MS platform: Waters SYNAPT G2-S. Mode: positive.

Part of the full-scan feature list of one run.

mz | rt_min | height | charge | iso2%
410.791 | 19.11 | 2.8e2 | - | -
270.318 | 19.12 | 4.5e2 | - | -
207.033 | 19.12 | 3.2e2 | - | -
588.382 | 19.12 | 2.7e2 | - | -
369.286 | 19.12 | 2.6e2 | - | -
519.320 | 19.12 | 4.4e2 | 1 | -
451.349 | 19.12 | 3.3e2 | - | -
529.383 | 19.12 | 2.4e2 | - | -
468.123 | 19.12 | 3.5e2 | - | -
381.802 | 19.14 | 4.9e2 | - | -
450.815 | 19.14 | 4.4e2 | - | -
452.319 | 19.14 | 4.4e2 | - | -
431.250 | 19.14 | 3.5e2 | - | -
492.270 | 19.14 | 2.7e2 | - | -
372.753 | 19.14 | 4.8e2 | - | -
570.456 | 19.14 | 2.7e2 | - | -
223.064 | 19.14 | 2.7e2 | - | -
566.280 | 19.14 | 3.8e2 | - | -
388.254 | 19.14 | 3.5e2 | - | -
374.759 | 19.15 | 2.6e2 | - | -
785.594 | 19.16 | 2.8e2 | - | -
551.892 | 19.16 | 2.4e2 | - | -
607.302 | 19.16 | 4.1e2 | - | -
564.348 | 19.16 | 3.4e2 | - | -
337.354 | 19.16 | 3.0e2 | - | -
332.228 | 19.16 | 2.7e2 | - | -
426.074 | 19.16 | 3.7e2 | - | -
528.882 | 19.16 | 3.5e2 | - | -
434.253 | 19.16 | 2.8e2 | - | -
500.279 | 19.16 | 2.5e2 | - | -
373.258 | 19.17 | 4.3e2 | - | -
336.346 | 19.17 | 3.9e2 | - | -
633.394 | 19.17 | 2.8e2 | - | -
429.282 | 19.17 | 2.7e2 | - | -
434.236 | 19.17 | 3.3e2 | - | -
496.421 | 19.17 | 2.9e2 | - | -
564.336 | 19.18 | 3.8e2 | - | -
544.305 | 19.18 | 3.2e2 | - | -
634.391 | 19.18 | 2.8e2 | - | -
507.338 | 19.18 | 2.6e2 | - | -
